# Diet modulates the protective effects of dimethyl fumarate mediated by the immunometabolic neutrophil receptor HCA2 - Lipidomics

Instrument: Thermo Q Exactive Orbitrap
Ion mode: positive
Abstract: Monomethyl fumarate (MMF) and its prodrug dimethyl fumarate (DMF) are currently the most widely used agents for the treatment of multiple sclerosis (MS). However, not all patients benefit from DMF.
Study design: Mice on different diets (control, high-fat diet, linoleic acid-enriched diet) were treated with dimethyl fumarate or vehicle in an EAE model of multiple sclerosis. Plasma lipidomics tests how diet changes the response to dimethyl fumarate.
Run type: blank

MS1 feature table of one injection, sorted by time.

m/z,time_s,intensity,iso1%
829.082,1979,1.8e4,-
686.201,1979,1.6e4,-
1155.810,1981,2.3e4,-
1101.032,1981,1.8e4,-
1332.750,1981,1.8e4,-
635.641,1981,1.7e4,-
1261.770,1982,2.8e4,-
743.865,1982,2.3e4,-
496.421,1982,2.1e4,-
1030.817,1982,1.9e4,-
381.315,1982,1.5e4,-
818.782,1983,2.5e4,-
589.535,1983,1.9e4,-
935.861,1983,1.6e4,-
1062.800,1985,2.6e4,-
1003.846,1985,2.3e4,-
850.786,1985,2.2e4,-
681.484,1985,1.7e4,-
1386.722,1986,2.5e4,-
874.784,1986,2.2e4,-
482.405,1986,1.7e4,-
371.315,1986,1.7e4,-
1207.803,1987,3.1e4,-
1034.769,1987,2.2e4,-
894.843,1987,2.1e4,-
509.957,1989,2.7e4,-
309.972,1989,2.5e4,-
545.869,1989,2.4e4,-
496.907,1989,2.4e4,-
563.820,1989,2.2e4,-
407.045,1989,2.1e4,-
908.861,1989,1.9e4,-
357.147,1989,1.7e4,-
466.470,1990,2.4e4,-
1139.819,1990,2.3e4,-
734.757,1990,1.9e4,-
858.838,1990,1.9e4,-
948.813,1990,1.9e4,-
523.516,1990,1.7e4,-
567.869,1990,1.7e4,-
961.845,1990,1.7e4,-
544.889,1991,2.6e4,-
510.923,1991,2.6e4,-
477.858,1991,1.9e4,-
338.003,1991,1.7e4,-
822.754,1993,2.1e4,-
894.901,1993,1.8e4,-
301.141,1993,1.5e4,-
907.832,1994,2.4e4,-
533.473,1994,2.2e4,-
829.082,1994,2.0e4,-
1223.795,1994,2.0e4,-
571.822,1994,1.9e4,-
493.910,1994,1.8e4,-
708.511,1994,1.8e4,-
952.811,1994,1.7e4,-
539.878,1994,1.7e4,-
935.863,1995,2.5e4,-
614.483,1995,2.4e4,-
1332.748,1995,1.9e4,-
938.842,1997,3.1e4,-
965.057,1997,2.6e4,-
922.839,1997,2.5e4,-
968.852,1997,2.3e4,-
390.957,1997,2.1e4,-
1101.032,1997,2.0e4,-
1410.768,1997,2.0e4,-
1329.757,1997,1.8e4,-
1252.746,1997,1.8e4,-
913.831,1997,1.7e4,-
562.573,1997,1.4e4,-
511.490,1998,2.1e4,-
1179.769,1998,1.9e4,-
688.648,1998,1.6e4,-
777.859,1999,2.1e4,-
508.866,1999,1.9e4,-
1057.821,2001,3.1e4,69
907.832,2001,2.2e4,-
932.795,2001,2.1e4,-
761.094,2001,1.8e4,-
689.894,2001,1.6e4,-
279.231,2001,1.5e4,-
1043.802,2002,2.6e4,-
915.827,2002,1.9e4,-
490.869,2002,1.7e4,-
675.878,2003,2.9e4,-
1396.756,2003,2.9e4,-
502.971,2003,2.0e4,-
857.887,2003,1.8e4,-
1063.778,2005,2.3e4,-
635.856,2005,2.3e4,-
540.447,2005,1.9e4,-
644.494,2005,1.8e4,-
551.546,2005,1.8e4,-
878.817,2006,2.6e4,-
513.842,2006,2.3e4,-
833.870,2006,2.1e4,-
1047.787,2006,1.8e4,-
818.781,2006,1.8e4,-
649.872,2006,1.8e4,-
545.869,2006,1.6e4,-
569.941,2007,2.2e4,-
310.235,2007,2.1e4,-
323.951,2007,2.0e4,-
1130.788,2007,1.9e4,-
801.694,2007,1.7e4,-
437.417,2007,1.7e4,-
855.740,2007,1.6e4,-
1207.797,2009,2.2e4,-
544.888,2009,2.2e4,-
496.421,2009,2.0e4,-
1034.768,2009,2.0e4,-
686.201,2009,1.8e4,-
572.873,2010,2.2e4,-
570.958,2011,2.2e4,-
510.923,2011,2.2e4,-
911.805,2011,2.0e4,-
1332.750,2013,2.8e4,-
1318.738,2013,2.3e4,-
922.756,2013,2.2e4,-
1036.762,2013,1.8e4,-
927.802,2014,2.1e4,-
523.516,2014,2.0e4,-
743.707,2015,2.4e4,-
1019.029,2015,2.3e4,-
607.609,2015,2.1e4,-
1057.807,2017,3.1e4,-
1155.812,2018,2.6e4,-
1003.848,2018,2.3e4,-
990.825,2018,2.1e4,-
1410.768,2018,1.9e4,-
496.908,2018,1.8e4,-
666.590,2018,1.6e4,-
717.859,2019,1.7e4,-
617.566,2019,1.7e4,-
908.862,2021,2.3e4,-
507.514,2021,2.2e4,-
401.341,2021,2.2e4,-
394.347,2021,1.8e4,-
722.746,2021,1.6e4,-
825.694,2021,1.5e4,-
510.923,2022,2.0e4,-
595.901,2022,2.0e4,-
984.779,2022,1.9e4,-
1142.805,2024,2.7e4,-
1090.809,2024,2.5e4,-
900.865,2024,2.3e4,-
340.157,2024,1.8e4,-
824.767,2024,1.7e4,-
827.710,2024,1.6e4,-
1074.817,2025,2.7e4,-
777.858,2025,2.6e4,-
722.504,2025,2.3e4,-
1111.784,2025,2.0e4,-
567.552,2025,2.0e4,-
845.846,2025,1.9e4,-
721.650,2025,1.7e4,-
854.854,2025,1.7e4,-
385.178,2025,1.7e4,-
842.908,2026,2.5e4,-
1030.818,2026,2.4e4,-
533.472,2026,2.0e4,-
758.867,2026,1.8e4,-
966.828,2026,1.6e4,-
952.813,2028,2.4e4,-
861.900,2028,2.4e4,-
860.898,2028,2.1e4,-
968.850,2028,1.9e4,-
558.903,2029,2.4e4,-
747.886,2029,2.2e4,-
913.828,2029,2.0e4,-
762.721,2029,1.7e4,-
709.872,2030,2.6e4,-
1396.752,2030,2.4e4,-
845.805,2030,2.2e4,-
859.816,2030,1.7e4,-
1071.830,2032,2.7e4,-
685.204,2032,2.4e4,-
579.578,2032,2.3e4,-
688.648,2032,2.2e4,-
874.786,2032,1.9e4,-
607.509,2032,1.7e4,-
1032.855,2033,2.3e4,-
1047.785,2033,2.0e4,-
482.405,2033,2.0e4,-
916.961,2033,1.9e4,-
857.887,2033,1.6e4,-
995.791,2034,2.1e4,-
855.740,2034,1.8e4,-
760.220,2036,2.3e4,-
795.848,2036,2.1e4,-
540.447,2036,2.0e4,-
523.515,2036,1.8e4,-
477.858,2036,1.7e4,-
441.297,2037,2.2e4,-
922.756,2038,2.4e4,-
1168.750,2038,2.3e4,-
299.061,2038,2.2e4,-
607.609,2038,2.1e4,-
496.421,2038,1.9e4,-
